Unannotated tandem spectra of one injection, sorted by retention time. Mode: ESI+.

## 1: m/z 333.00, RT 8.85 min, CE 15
m/z: 115.8925,123.0624,135.8867,137.0599,147.8586,152.9022,172.2114,172.8200,178.8622,184.1640,190.1599,196.2222,199.1452,202.8975,209.0958,223.8057,230.9654,240.2640,248.1827,270.0781,273.2560,331.3364
Abund: 377,355,360,328,360,295,295,295,360,475,324,311,311,328,508,491,328,360,311,999,328,475

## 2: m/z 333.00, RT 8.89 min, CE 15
m/z: 104.0204,106.9606,107.0830,125.9145,128.9518,135.0919,153.8226,157.0996,163.1486,164.9196,168.8353,171.1147,175.1454,180.2128,181.1353,186.0887,189.1606,195.0978,258.8065,293.0768,319.8123,329.3541
Abund: 380,519,380,359,380,375,380,374,359,399,359,456,459,999,420,380,500,479,559,380,380,380

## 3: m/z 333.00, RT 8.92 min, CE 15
m/z: 101.9517,102.0016,106.1014,110.0097,116.9827,146.8224,160.9162,162.0824,167.0414,201.1274,211.0937,218.1832,227.1696,232.7391,232.8984,235.0921,238.1306,270.8034,271.9045,313.2276,315.3520,329.3834
Abund: 230,243,243,371,230,243,384,320,269,999,333,243,295,256,243,243,295,284,307,295,333,233

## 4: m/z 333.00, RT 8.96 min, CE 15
m/z: 107.9666,121.0991,133.9091,140.8234,160.8111,185.1390,193.1389,199.2178,205.0529,213.1581,247.2211,251.1924,253.1109,264.7838,289.9024,306.8601,306.8679,307.0302,323.8467,324.8765,327.7855,329.1904
Abund: 574,577,580,612,677,967,751,902,902,934,999,870,741,773,580,578,936,773,934,902,999,580

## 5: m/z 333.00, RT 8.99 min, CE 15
m/z: 116.8593,137.0584,138.8723,151.1818,166.9976,171.0775,184.7886,189.1288,191.1880,207.9231,210.2414,219.8168,219.8425,221.9782,222.7783,225.0974,227.9906,239.1845,248.0877,283.8084,287.0910,304.7784
Abund: 452,738,547,428,484,500,428,523,428,452,428,428,690,714,452,738,999,690,547,428,428,452

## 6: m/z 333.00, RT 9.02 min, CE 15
m/z: 106.0427,117.0095,119.0777,121.0968,124.8435,129.9443,140.0441,158.0896,158.8629,159.1168,167.8570,173.0327,175.1464,177.8728,178.9268,205.1236,206.2387,207.1825,209.8835,287.2285,303.1171,308.1989
Abund: 391,391,428,521,391,431,390,413,413,565,521,413,391,391,630,434,500,413,413,999,543,434

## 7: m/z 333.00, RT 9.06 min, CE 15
m/z: 121.1021,122.0896,136.0842,143.0446,148.8397,158.0258,161.0939,163.1057,212.1069,212.2330,227.1778,230.9918,239.7629,245.2183,248.9215,259.7707,267.1332,273.8691,277.0839,280.8377,291.2986,293.1177
Abund: 593,906,968,561,906,593,561,937,531,809,531,562,531,999,593,593,593,531,562,593,593,625

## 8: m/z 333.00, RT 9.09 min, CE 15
m/z: 102.8975,107.0842,113.9770,119.0826,124.9364,135.0789,141.1013,150.0822,165.8251,166.9125,182.2190,182.9803,188.9052,198.0783,202.0798,214.1246,224.8745,229.8729,240.2673,268.9956,270.0057,310.2125
Abund: 545,635,575,968,583,787,755,575,575,545,605,575,545,666,726,635,545,605,999,575,787,635

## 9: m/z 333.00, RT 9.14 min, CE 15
m/z: 121.9389,125.8385,125.8527,134.0024,145.0959,146.8482,166.0960,175.1435,177.1624,178.9884,182.1570,184.2323,204.2606,225.8951,243.2068,246.0253,277.1075,277.1195,287.1946,296.1698,298.0820,324.8693
Abund: 999,409,659,659,636,704,500,500,477,431,409,681,659,409,454,643,431,454,431,477,636,454

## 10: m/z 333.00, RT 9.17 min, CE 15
m/z: 106.0717,118.0708,123.1146,127.0254,134.1562,135.8351,136.0920,139.1817,147.1150,161.0906,165.9153,188.9083,189.0652,200.9501,203.0784,231.9134,237.7791,242.9347,243.1489,264.1399,273.2963,329.1192
Abund: 441,627,488,557,415,441,463,999,767,743,534,465,465,441,441,441,534,441,534,418,441,441

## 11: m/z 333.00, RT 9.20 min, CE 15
m/z: 102.9871,120.0667,134.1532,135.9086,149.1365,151.1426,170.9427,172.1124,176.9182,197.0384,199.1439,203.8703,225.0823,233.1314,249.0070,249.0838,256.0587,277.3094,279.2792,295.7016,314.0580,330.4013
Abund: 529,500,558,520,500,529,588,558,940,999,881,646,529,588,558,558,500,852,558,588,911,646

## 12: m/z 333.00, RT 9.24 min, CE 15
m/z: 108.8515,109.0641,111.1141,114.0619,114.1032,114.9637,132.8393,140.1105,141.1263,147.1157,156.9337,175.0916,175.1434,176.9496,186.8920,199.1331,221.8045,237.2705,241.2138,267.0569,302.2220,326.2126
Abund: 387,999,485,387,632,387,612,428,612,489,387,612,510,469,387,408,387,428,408,387,612,461

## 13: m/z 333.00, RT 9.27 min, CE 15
m/z: 101.9789,113.0666,119.0453,128.8243,134.0727,141.0755,151.1445,159.1140,164.9182,181.8370,182.0961,187.1167,189.1096,189.1247,218.7775,221.2006,242.7856,243.2095,245.2185,295.2320,319.7428,329.9703
Abund: 383,404,383,383,361,680,489,383,617,659,383,680,489,999,404,383,383,425,383,383,383,425

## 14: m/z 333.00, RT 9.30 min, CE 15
m/z: 101.9391,103.8977,110.9898,112.0070,131.0841,134.0787,145.1467,146.0386,148.1336,149.0938,160.1065,168.0639,173.7971,174.1396,186.8508,218.1941,218.2687,239.2134,244.0806,267.7201,280.2120,305.0974
Abund: 580,548,580,548,548,935,548,923,612,548,967,676,612,548,612,838,935,580,999,677,644,741

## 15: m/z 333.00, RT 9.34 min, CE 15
m/z: 112.0334,124.0560,129.0673,130.8706,131.8876,131.9388,134.9934,141.8423,167.7904,173.0137,175.1177,184.0368,197.1571,202.8915,215.9319,248.0927,248.9278,265.1123,266.1222,274.2718,284.9070,314.3421
Abund: 369,369,413,369,369,413,369,391,673,391,434,391,673,456,456,369,369,630,999,369,369,500

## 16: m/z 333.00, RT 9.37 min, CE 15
m/z: 112.0862,117.0475,117.1072,118.0855,119.0850,133.0625,133.0942,152.8144,185.1277,188.0483,203.8483,204.8798,211.8477,226.7531,229.0848,247.1597,264.0015,275.1607,282.2608,284.2064,298.2892,306.1348
Abund: 477,459,513,594,783,513,594,756,513,486,486,557,478,486,486,999,567,486,810,486,837,540

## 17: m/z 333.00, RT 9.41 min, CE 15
m/z: 104.8890,105.0459,110.8645,117.9421,121.0992,127.9068,146.8097,151.1088,181.9252,184.9145,191.0740,197.0772,203.8449,209.0923,223.8533,225.0413,258.1548,263.3076,273.1740,288.3592,331.2062,331.2286
Abund: 654,826,585,585,618,654,620,758,689,620,701,620,654,999,620,654,620,620,654,620,620,654

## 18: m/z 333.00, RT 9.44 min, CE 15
m/z: 102.1144,123.0280,133.0869,135.1453,165.0381,169.9817,173.1295,174.0866,198.1315,228.1804,232.7457,240.1693,244.9229,262.8450,266.3307,269.2116,275.1932,278.9326,289.0089,289.7109,291.7304,315.0898
Abund: 885,599,577,513,856,511,999,742,656,999,742,885,571,513,571,628,513,571,529,542,542,599

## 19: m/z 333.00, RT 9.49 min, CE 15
m/z: 103.9156,109.0570,111.8988,131.0851,131.9997,135.0792,139.0368,144.0634,168.0922,175.1427,178.1774,182.7977,182.8239,184.2032,201.0493,243.8528,244.0221,248.9344,260.0498,262.1193,286.0721,330.8915
Abund: 500,681,470,568,454,545,461,516,795,999,659,431,431,454,522,454,431,409,409,454,659,659

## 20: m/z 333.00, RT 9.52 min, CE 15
m/z: 100.0773,108.1302,125.1196,132.9262,143.9292,149.1297,151.8115,169.0996,172.7998,189.1278,192.2392,198.9600,219.0573,222.2533,230.8742,278.0722,279.8706,298.9691,303.7647,310.7790,318.0539,321.6885
Abund: 526,545,381,418,345,563,327,581,345,999,323,418,327,563,381,327,527,345,327,527,345,436

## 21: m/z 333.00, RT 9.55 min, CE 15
m/z: 101.9577,106.8794,117.0673,121.0969,124.0420,125.1142,137.0704,137.1318,141.9471,147.1124,170.9168,179.2200,180.2067,180.7978,182.8805,186.1296,261.7066,284.9385,287.2309,299.2253,327.7806,327.7899
Abund: 540,783,459,648,459,539,540,513,637,945,579,540,480,567,486,567,486,864,999,837,486,486

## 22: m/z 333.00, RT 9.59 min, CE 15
m/z: 107.0862,123.0795,126.0405,128.1324,130.9346,135.1148,161.1644,168.8355,172.9580,179.1229,185.0229,186.9998,189.1248,194.1932,242.2279,245.1741,277.0172,277.7626,280.2267,316.1088,319.9888,327.1725
Abund: 718,812,554,531,937,812,656,531,625,593,625,812,999,641,906,625,531,531,562,687,593,593

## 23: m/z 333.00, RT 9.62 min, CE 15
m/z: 113.0593,119.0832,130.1026,135.1123,137.1035,140.1557,149.9700,156.8705,164.8242,165.1549,176.0918,178.0212,184.7916,195.8713,214.1927,226.0917,227.1755,234.8218,259.9105,261.1389,278.9932,287.9438
Abund: 753,675,467,467,571,493,597,831,467,493,623,753,999,753,543,597,805,493,779,961,753,493

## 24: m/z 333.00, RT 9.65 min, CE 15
m/z: 113.1323,115.9138,119.9103,148.1757,165.0829,169.9651,173.9732,181.0555,187.0316,198.8957,199.0891,200.8464,203.1745,219.9208,221.0898,231.8065,253.9188,265.1140,272.1203,275.1826,290.0151,315.8794
Abund: 612,935,612,935,612,999,741,580,902,738,612,580,612,999,612,935,709,677,935,677,677,709

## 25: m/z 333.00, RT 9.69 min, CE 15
m/z: 109.0706,109.8465,119.0747,132.0381,132.0783,133.0967,138.8236,139.8166,142.8352,159.0784,170.8386,172.1509,186.2265,188.0065,202.1317,218.0352,244.1335,259.8863,301.7191,305.0041,320.9907,321.3295
Abund: 463,463,707,755,463,536,755,487,487,658,707,463,463,999,658,463,731,731,463,634,487,658

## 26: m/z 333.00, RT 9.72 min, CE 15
m/z: 102.9087,105.0666,107.9894,118.9634,121.1017,125.0011,169.8582,175.1434,177.1617,184.8896,187.1492,192.0453,193.0433,193.9674,195.1804,216.2511,232.9843,235.2065,249.8362,276.3085,281.8130,287.2321
Abund: 577,699,699,869,999,881,577,699,577,607,881,638,729,881,577,726,851,577,638,577,607,699

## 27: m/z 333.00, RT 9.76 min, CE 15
m/z: 132.1402,135.8453,141.9642,154.0046,159.8925,163.1438,181.1521,182.9607,184.7741,185.1250,196.8944,207.8913,216.9925,222.9388,237.0329,247.0186,251.1119,251.1833,269.7940,284.0040,287.9822,289.7728
Abund: 837,783,513,702,918,513,513,513,520,513,999,619,945,837,648,756,540,702,540,540,540,594

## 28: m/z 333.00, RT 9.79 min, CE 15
m/z: 100.0740,128.9722,135.0687,135.9282,146.9833,178.0153,178.0450,180.0403,184.1045,184.9429,197.9752,201.1594,204.0642,258.9017,258.9128,258.9514,268.0462,269.2258,272.1276,293.2368,305.7869,323.3993
Abund: 579,579,762,789,579,500,973,815,579,500,552,999,605,500,526,736,868,526,762,654,500,579

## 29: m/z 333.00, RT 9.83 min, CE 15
m/z: 114.1199,115.0961,128.0558,134.9941,135.0771,144.9068,158.9198,162.9916,174.9212,181.2219,183.9609,184.8869,190.9417,190.9865,201.9382,218.9067,226.8595,235.8365,252.7676,275.1299,303.9445,324.2251
Abund: 301,289,277,481,445,276,397,301,457,373,265,530,265,759,277,999,373,337,337,361,337,373

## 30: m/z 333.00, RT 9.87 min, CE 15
m/z: 106.9106,117.0688,120.9334,138.9926,144.9068,158.9492,171.1142,174.9201,176.9329,180.9307,188.8484,218.8995,218.9079,221.9252,232.9694,233.1058,264.0055,268.8718,276.2272,324.2130,324.2228,327.3197
Abund: 520,541,644,748,935,603,895,749,812,791,708,687,958,541,583,708,875,999,624,562,687,603

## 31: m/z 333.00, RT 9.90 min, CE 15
m/z: 103.1022,119.0875,120.9521,133.1028,167.0230,169.8708,177.2150,182.7860,187.1521,190.9777,192.8736,207.8875,218.9062,220.9367,221.1483,226.9362,240.1400,262.1167,285.2905,287.1100,305.2141,320.9439
Abund: 403,538,577,596,576,423,423,519,538,423,826,480,999,403,577,519,423,423,519,500,749,557

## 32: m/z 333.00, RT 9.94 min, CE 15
m/z: 129.0673,130.8882,137.0065,142.9482,162.9190,169.0085,174.9183,182.0185,191.1749,196.9398,210.8668,212.8636,223.8469,235.9239,239.2655,240.8710,250.1927,256.9193,260.8930,287.2554,299.0991,324.2247
Abund: 519,538,768,500,692,425,442,577,845,442,672,903,538,538,538,500,749,500,903,999,557,596

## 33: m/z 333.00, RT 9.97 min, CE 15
m/z: 114.1381,119.0835,122.9347,137.0962,145.0989,147.1120,147.1172,155.0814,170.9864,182.1306,185.1321,192.8155,218.9108,230.8694,259.2401,269.1937,273.8530,280.7773,290.7212,315.9015,320.7753,329.0760
Abund: 350,999,350,350,460,527,579,645,497,719,405,424,479,387,424,534,460,440,369,405,369,424

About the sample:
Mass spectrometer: Waters SYNAPT G2-S
